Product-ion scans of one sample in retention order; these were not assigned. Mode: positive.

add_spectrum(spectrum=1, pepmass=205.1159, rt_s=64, productMz=np.array([91.076,115.075,116.079,117.080,118.086,119.089,130.084,131.090,132.100,142.083,143.091,144.097,146.078,147.083,159.109,170.077,188.086]), y=np.array([130,306,68,346,999,53,167,50,189,236,627,358,591,52,79,99,64]))

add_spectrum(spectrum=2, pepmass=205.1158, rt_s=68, productMz=np.array([91.077,115.076,116.079,117.080,118.087,119.090,130.084,132.099,142.084,143.091,144.098,146.079,147.081,159.108,170.077,188.086]), y=np.array([137,301,54,311,999,70,186,201,248,716,368,616,54,100,139,66]))

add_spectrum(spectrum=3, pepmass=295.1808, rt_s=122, productMz=np.array([91.077,109.087,118.085,119.070,120.097,136.094,137.097]), y=np.array([365,50,69,469,111,999,92]))

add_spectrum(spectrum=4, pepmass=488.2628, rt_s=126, productMz=np.array([104.075,120.103,126.074,130.071,143.101,147.095,171.092,181.113,183.165,184.166,197.142,201.120,202.120,211.158,217.148,227.116,229.114,230.117,242.133,243.145,244.142,245.138,260.172,263.150,294.191,324.176,340.191,341.187,342.192,343.193,357.220,358.219,488.260]), y=np.array([292,130,60,120,52,403,62,110,999,111,82,462,76,557,164,62,381,57,55,80,388,155,465,73,129,55,56,320,602,156,620,87,88]))

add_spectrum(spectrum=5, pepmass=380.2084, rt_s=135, productMz=np.array([112.107,130.069,157.125,183.144,195.092,200.164,213.101,227.129,255.123,272.146,273.148,315.187,316.189,375.186,376.191]), y=np.array([52,108,41,129,51,145,113,97,176,999,164,583,76,370,79]))

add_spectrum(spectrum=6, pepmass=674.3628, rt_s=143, productMz=np.array([147.095,227.116,233.141,244.142,245.144,261.136,268.177,407.198,504.249]), y=np.array([59,42,139,999,139,88,51,43,60]))

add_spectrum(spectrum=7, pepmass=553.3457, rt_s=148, productMz=np.array([147.095,183.165,211.159,227.116,244.143,245.144]), y=np.array([109,106,227,62,999,121]))

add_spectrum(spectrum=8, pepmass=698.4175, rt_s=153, productMz=np.array([127.107,143.133,155.102,171.102,183.164,187.124,199.120,211.158,212.154,215.153,217.132,218.133,228.179,242.128,244.143,268.173,269.176,294.190,300.161,312.201,313.202,318.175,319.175,365.221,383.235,482.296,510.293,528.305,529.303]), y=np.array([58,55,68,90,290,125,71,529,61,68,529,59,57,47,91,251,64,175,84,999,219,445,94,48,185,61,63,266,79]))

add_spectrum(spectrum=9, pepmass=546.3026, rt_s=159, productMz=np.array([116.091,136.095,143.136,233.141,234.145,261.136,262.136,268.176,279.145,376.194]), y=np.array([77,99,77,999,134,430,97,50,196,80]))

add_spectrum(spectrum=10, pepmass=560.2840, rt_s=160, productMz=np.array([120.102,141.121,155.101,169.115,171.095,201.135,217.144,229.130,244.142,245.126,246.127,298.161,316.172,392.188]), y=np.array([92,108,41,197,46,41,102,42,59,999,122,45,81,53]))

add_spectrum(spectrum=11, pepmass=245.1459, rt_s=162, productMz=np.array([91.079,98.082,103.077,120.101,121.106,153.085,154.092,155.093,172.129,217.148]), y=np.array([47,107,202,610,57,168,999,74,160,112]))

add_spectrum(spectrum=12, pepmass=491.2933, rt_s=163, productMz=np.array([120.103,136.095,183.165,211.158,217.147,229.168,230.170,235.155,236.162,245.141,246.146,263.149,279.146]), y=np.array([92,363,96,41,59,999,157,171,45,306,45,100,108]))

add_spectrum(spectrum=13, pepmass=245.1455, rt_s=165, productMz=np.array([98.080,103.076,105.091,120.102,121.107,137.091,153.085,154.092,155.095,172.128,217.145]), y=np.array([92,151,45,628,53,57,167,999,92,114,135]))

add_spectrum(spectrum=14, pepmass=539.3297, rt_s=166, productMz=np.array([127.108,129.125,143.102,155.101,156.101,171.094,183.164,211.155,212.118,215.153,216.154,217.138,222.167,226.156,229.169,236.154,240.182,244.142,245.143,250.169,254.160,255.160,268.175,272.172,273.175,286.184,297.196,311.181,312.207,325.193,330.214,394.249,427.261,428.258,482.299,539.323]), y=np.array([425,61,60,508,68,76,226,136,82,999,125,54,50,105,143,85,115,114,68,303,106,72,97,490,115,76,54,64,64,207,103,63,205,119,54,91]))

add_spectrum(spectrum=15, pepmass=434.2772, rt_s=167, productMz=np.array([110.093,120.102,129.123,130.070,141.121,147.097,169.144,176.134,198.137,209.076,210.174,211.161,216.147,217.147,226.131,227.118,238.170,244.142,245.143,253.168,254.164,256.176,263.150,270.192,280.173,294.195,297.203,298.197,310.223,311.216,315.211,325.228,341.265,353.229,369.253,428.288]), y=np.array([289,159,541,132,97,232,76,116,125,96,89,93,386,227,166,175,91,999,204,96,184,143,365,81,87,76,207,115,82,121,293,82,93,209,177,196]))

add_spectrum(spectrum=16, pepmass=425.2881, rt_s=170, productMz=np.array([116.092,169.150,183.165,184.168,197.143,198.146,211.158,212.159,215.153,310.220,312.200]), y=np.array([122,451,377,45,363,47,999,126,160,97,94]))

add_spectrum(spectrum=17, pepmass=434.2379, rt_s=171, productMz=np.array([110.093,120.101,129.122,141.120,147.097,166.085,176.135,178.149,181.080,197.180,207.162,209.100,217.146,221.152,223.171,226.132,227.121,229.165,233.155,234.135,235.132,244.143,251.163,263.150,264.152,270.189,289.170,319.145,326.217,337.164,338.154,351.252,355.169,364.186,382.197,422.238]), y=np.array([735,141,561,71,74,113,358,76,91,73,175,82,110,113,151,233,69,123,72,118,99,297,239,999,159,94,112,84,71,188,96,94,180,72,97,91]))

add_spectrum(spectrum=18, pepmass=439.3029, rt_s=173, productMz=np.array([183.165,211.158,229.168,230.170,326.216,327.218]), y=np.array([150,124,999,134,656,127]))

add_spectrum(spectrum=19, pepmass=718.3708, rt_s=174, productMz=np.array([203.136,217.147,231.130,244.142,245.140,341.191,342.193,488.253]), y=np.array([93,47,107,430,132,999,182,45]))

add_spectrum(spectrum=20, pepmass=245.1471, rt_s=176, productMz=np.array([98.080,103.077,120.101,153.084,154.092,155.093,172.129,217.149]), y=np.array([64,118,581,155,999,63,195,109]))

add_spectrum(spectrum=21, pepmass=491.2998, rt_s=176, productMz=np.array([136.095,229.168,230.170,235.156,245.140]), y=np.array([245,999,113,196,201]))

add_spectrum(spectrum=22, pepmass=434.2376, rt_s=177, productMz=np.array([110.093,120.101,129.122,166.077,173.145,176.134,177.137,178.144,181.077,190.149,199.089,207.162,209.102,221.153,223.168,224.186,226.132,229.167,234.137,235.134,244.143,251.161,263.149,264.152,289.168,302.157,319.148,326.216,334.232,337.159,351.256,355.165,361.243,364.178,382.190,383.200]), y=np.array([647,162,719,135,99,323,69,78,97,84,64,301,109,176,100,110,350,111,131,192,139,250,999,191,95,73,123,96,87,257,112,205,63,102,88,78]))

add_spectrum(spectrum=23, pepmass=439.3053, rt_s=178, productMz=np.array([183.165,211.158,229.168,230.170,326.216,327.219]), y=np.array([257,225,999,162,756,132]))

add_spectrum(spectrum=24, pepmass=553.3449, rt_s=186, productMz=np.array([155.133,183.134,200.154,228.147,229.168,230.170,326.216,327.218]), y=np.array([45,47,246,61,894,106,999,208]))

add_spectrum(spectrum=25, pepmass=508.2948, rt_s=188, productMz=np.array([119.067,120.101,127.107,129.120,130.107,136.094,137.097,147.130,155.099,171.091,183.168,204.156,211.158,217.145,218.149,226.164,229.166,230.168,233.140,240.182,244.178,249.173,252.145,261.138,262.133,268.178,302.175,304.706,326.215,337.232,338.234,365.223,366.230,390.193,399.211,484.295]), y=np.array([84,165,76,70,67,588,56,91,434,66,298,77,113,402,80,148,999,142,273,129,601,150,289,108,63,65,63,103,195,790,126,314,81,65,78,83]))

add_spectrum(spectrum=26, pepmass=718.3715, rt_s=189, productMz=np.array([155.134,203.136,231.129,244.142,245.142,341.190,342.193,488.252]), y=np.array([44,94,87,391,99,999,138,45]))

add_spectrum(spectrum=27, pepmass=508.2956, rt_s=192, productMz=np.array([119.069,120.101,127.109,129.120,136.095,137.099,147.131,155.100,183.165,211.151,217.146,218.149,226.165,229.168,230.168,233.143,240.182,244.178,249.174,250.171,252.145,261.138,302.178,304.702,337.231,338.235,365.223,366.229,399.206,484.293]), y=np.array([42,77,55,49,590,59,54,240,294,42,288,51,65,999,195,98,94,381,172,40,172,89,66,40,364,95,216,48,49,63]))

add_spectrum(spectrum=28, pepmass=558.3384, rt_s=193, productMz=np.array([195.126,263.150,264.153,360.198,361.201]), y=np.array([46,999,149,766,153]))

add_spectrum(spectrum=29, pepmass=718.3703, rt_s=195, productMz=np.array([120.102,147.094,203.135,231.128,244.142,245.141,341.190,342.193,488.248]), y=np.array([43,41,125,117,459,126,999,164,47]))

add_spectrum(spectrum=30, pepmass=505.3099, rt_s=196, productMz=np.array([115.106,119.070,120.101,127.106,129.123,136.096,147.062,147.131,155.099,171.091,183.164,215.150,217.147,226.165,227.171,229.166,230.168,233.141,240.183,244.179,245.147,249.170,252.146,253.150,261.134,268.178,302.171,304.699,337.230,338.234,365.224,390.190,399.207,462.273,484.298,485.293]), y=np.array([63,83,207,96,72,553,66,123,585,60,622,70,654,192,62,482,126,347,184,816,248,71,361,87,261,72,124,165,999,142,452,101,116,59,163,68]))

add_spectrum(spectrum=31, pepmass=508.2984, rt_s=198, productMz=np.array([119.071,120.102,127.108,129.123,130.107,136.096,137.098,147.131,155.100,183.166,184.169,217.146,218.149,226.168,229.167,233.143,234.146,240.183,244.179,245.148,252.146,253.150,261.136,268.176,302.164,304.704,337.232,338.234,365.226,366.230,390.191,399.212,408.200,434.281,454.309,484.299]), y=np.array([61,204,98,65,54,508,58,195,459,420,60,659,76,144,49,280,48,167,895,269,371,63,216,48,62,116,999,177,549,103,50,82,49,58,62,110]))

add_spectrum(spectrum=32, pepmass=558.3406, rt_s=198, productMz=np.array([263.151,264.154,360.200,361.203]), y=np.array([999,154,854,177]))

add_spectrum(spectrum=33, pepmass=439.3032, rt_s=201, productMz=np.array([120.103,126.076,129.121,136.095,166.105,169.147,183.162,197.143,211.159,217.146,226.164,229.167,230.170,245.150,263.151,272.147,274.165,279.140,295.154,315.185,326.211,327.215,342.248,389.223,403.184]), y=np.array([109,58,159,112,55,177,291,179,285,122,194,999,103,55,156,189,68,84,71,71,622,147,63,121,60]))

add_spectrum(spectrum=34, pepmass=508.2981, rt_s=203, productMz=np.array([119.070,120.102,127.105,129.122,130.105,136.095,147.131,155.100,183.167,184.164,211.157,217.147,218.151,224.158,226.165,229.163,233.141,240.182,244.178,245.146,252.146,253.151,261.135,262.136,268.178,301.207,304.704,305.207,337.231,338.234,365.226,366.231,399.209,454.306,462.270,484.292]), y=np.array([50,163,68,57,47,427,111,390,354,67,59,770,78,48,162,65,351,185,914,242,362,64,197,41,89,42,91,65,999,164,506,87,100,60,59,90]))

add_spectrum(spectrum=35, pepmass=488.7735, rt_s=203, productMz=np.array([120.101,129.121,136.095,155.098,169.149,181.118,195.128,197.143,209.105,215.150,217.145,226.168,227.167,230.159,233.144,247.156,254.166,261.135,263.148,264.156,274.165,279.188,280.205,292.175,302.153,320.170,326.180,337.195,360.197,361.220,371.213,372.215,389.223,390.223,417.218,486.277]), y=np.array([56,303,182,60,274,69,82,206,111,62,59,278,52,82,134,92,82,161,999,131,143,130,63,121,78,200,212,75,62,59,96,56,460,101,126,69]))

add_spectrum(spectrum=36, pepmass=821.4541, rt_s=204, productMz=np.array([127.107,155.099,169.150,170.153,197.143,215.152,216.155,226.165,241.096,254.159,272.170,273.171,310.221,338.142,339.144,351.207,367.242,385.250,391.201,409.213,410.214,437.207,438.209,550.289,551.290,581.367,607.308]), y=np.array([48,104,536,45,99,999,65,40,45,52,389,49,90,536,73,73,101,190,57,500,98,833,225,124,41,87,72]))

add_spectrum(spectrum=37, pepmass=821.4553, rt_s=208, productMz=np.array([127.107,155.100,169.150,170.152,197.144,215.153,216.155,272.172,273.175,310.221,338.143,339.146,367.240,385.251,391.201,409.214,410.212,437.207,438.210,550.291,581.367,607.310]), y=np.array([47,105,583,48,98,981,97,340,42,82,470,84,131,200,45,556,128,999,205,141,100,76]))

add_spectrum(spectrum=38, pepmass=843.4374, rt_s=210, productMz=np.array([155.102,171.094,268.137,284.167,373.215,437.209,438.201,504.279,603.350,604.352,744.351,745.352]), y=np.array([235,482,211,198,378,192,211,486,999,254,502,313]))

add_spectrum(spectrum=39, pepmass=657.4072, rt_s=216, productMz=np.array([171.166,199.159,263.151,264.153,360.198,361.202]), y=np.array([71,155,575,99,999,196]))

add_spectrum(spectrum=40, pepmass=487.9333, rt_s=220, productMz=np.array([116.093,120.102,129.122,136.093,167.103,169.149,181.136,195.126,197.142,209.107,213.139,215.135,217.147,226.168,227.117,228.119,229.123,240.146,241.133,245.141,246.146,254.162,258.156,261.127,274.163,320.171,326.182,342.184,355.204,361.223,371.191,373.228,376.179,389.208,390.207,486.244]), y=np.array([999,240,572,346,95,257,116,160,187,117,122,172,554,669,692,83,115,291,122,467,92,115,239,96,95,104,210,99,191,133,200,84,177,171,90,113]))

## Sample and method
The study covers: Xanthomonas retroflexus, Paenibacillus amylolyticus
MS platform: microTOF LC
Preparation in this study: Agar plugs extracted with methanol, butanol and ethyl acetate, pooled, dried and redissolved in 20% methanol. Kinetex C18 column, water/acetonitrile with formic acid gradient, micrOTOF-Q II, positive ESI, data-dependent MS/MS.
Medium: 50% tryptic soy agar
Extract: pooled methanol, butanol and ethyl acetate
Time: 48 h
Title: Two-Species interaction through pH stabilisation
